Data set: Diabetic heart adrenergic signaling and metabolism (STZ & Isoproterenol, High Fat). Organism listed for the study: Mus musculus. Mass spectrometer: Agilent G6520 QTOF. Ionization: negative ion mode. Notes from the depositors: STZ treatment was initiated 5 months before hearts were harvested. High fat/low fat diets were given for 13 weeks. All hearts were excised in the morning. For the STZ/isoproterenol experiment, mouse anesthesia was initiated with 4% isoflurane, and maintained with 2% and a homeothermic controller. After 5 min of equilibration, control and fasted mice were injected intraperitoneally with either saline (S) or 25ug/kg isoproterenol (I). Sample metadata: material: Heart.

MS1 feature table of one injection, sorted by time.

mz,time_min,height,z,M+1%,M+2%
477.273,1.72,1.1e3,-,-,-
275.223,1.72,1.0e3,-,-,-
664.335,1.72,9.2e2,-,-,-
484.234,1.72,8.4e2,-,-,-
674.359,1.72,8.1e2,-,-,-
421.212,1.72,7.5e2,-,-,-
217.104,1.72,7.1e2,-,-,-
232.066,1.72,7.0e2,-,-,-
174.957,1.72,6.8e2,-,-,-
497.220,1.74,1.3e3,-,-,-
192.071,1.74,1.1e3,-,-,-
519.267,1.74,1.0e3,-,-,-
559.273,1.74,9.7e2,-,-,-
561.285,1.74,9.6e2,-,-,-
511.265,1.74,9.5e2,-,-,-
569.269,1.74,8.5e2,-,-,-
211.079,1.74,8.0e2,-,-,-
525.255,1.74,8.0e2,-,-,-
548.258,1.74,7.4e2,-,-,-
771.378,1.74,6.9e2,-,-,-
435.272,1.75,1.4e3,-,-,-
444.241,1.75,1.4e3,-,-,-
665.335,1.75,1.2e3,-,-,-
246.901,1.75,1.2e3,-,-,-
485.231,1.75,1.0e3,-,-,-
228.934,1.75,9.9e2,-,-,-
465.229,1.75,9.2e2,-,-,-
548.277,1.75,8.9e2,-,-,-
285.100,1.75,8.3e2,-,-,-
641.319,1.75,7.9e2,-,-,-
138.941,1.75,7.6e2,-,-,-
198.895,1.75,7.6e2,-,-,-
423.278,1.75,7.6e2,-,-,-
966.001,1.77,1.4e3,-,-,-
486.246,1.77,1.4e3,-,-,-
176.985,1.77,1.2e3,-,-,-
435.280,1.79,1.2e3,-,-,-
1005.009,1.79,7.1e2,-,-,-
233.925,1.80,1.0e3,-,-,-
221.845,1.80,7.1e2,-,-,-
210.932,1.82,8.8e2,-,-,-
288.909,1.82,8.7e2,-,-,-
233.045,1.82,8.3e2,-,-,-
403.194,1.84,9.5e2,-,-,-
257.821,1.84,8.7e2,-,-,-
210.936,1.84,8.2e2,-,-,-
603.960,1.84,6.9e2,-,-,-
246.941,1.85,1.5e3,-,-,-
219.848,1.85,9.2e2,-,-,-
619.310,1.85,9.1e2,-,-,-
502.264,1.85,8.9e2,-,-,-
636.348,1.85,8.8e2,-,-,-
263.007,1.85,7.6e2,-,-,-
725.356,1.85,7.1e2,-,-,-
591.324,1.87,1.3e3,-,-,-
162.840,1.87,1.2e3,-,-,-
497.229,1.87,1.1e3,-,-,-
300.927,1.87,9.6e2,-,-,-
450.284,1.87,9.1e2,-,-,-
629.275,1.87,9.0e2,-,-,-
717.343,1.87,8.5e2,-,-,-
514.280,1.87,7.8e2,-,-,-
639.319,1.89,1.4e3,-,-,-
729.362,1.89,1.4e3,-,-,-
531.277,1.89,1.3e3,-,-,-
541.251,1.89,1.3e3,-,-,-
555.251,1.89,1.2e3,-,-,-
401.206,1.89,9.5e2,-,-,-
643.318,1.89,8.7e2,-,-,-
715.344,1.89,8.7e2,-,-,-
132.870,1.89,8.6e2,-,-,-
629.298,1.89,8.3e2,-,-,-
745.365,1.89,7.4e2,-,-,-
705.318,1.89,7.0e2,-,-,-
787.366,1.89,6.8e2,-,-,-
527.248,1.90,1.4e3,-,-,-
445.224,1.90,1.4e3,-,-,-
491.259,1.90,1.4e3,-,-,-
525.250,1.90,1.4e3,-,-,-
711.351,1.90,1.3e3,-,-,-
709.352,1.90,1.2e3,1,48,-
373.190,1.90,1.2e3,-,-,-
509.251,1.90,1.1e3,-,-,-
641.307,1.90,1.0e3,-,-,-
727.355,1.90,9.7e2,-,-,-
472.245,1.90,8.7e2,-,-,-
429.189,1.90,8.6e2,-,-,-
687.327,1.90,8.0e2,-,-,-
523.248,1.90,7.9e2,-,-,-
998.020,1.90,7.7e2,-,-,-
737.349,1.90,7.4e2,-,-,-
622.324,1.90,7.2e2,-,-,-
763.348,1.90,7.2e2,-,-,-
671.321,1.92,1.3e3,-,-,-
573.248,1.92,1.3e3,-,-,-
673.325,1.92,1.2e3,-,-,-
731.336,1.92,1.2e3,-,-,-
659.301,1.92,1.0e3,-,-,-
561.277,1.92,1.0e3,-,-,-
677.325,1.92,9.4e2,-,-,-
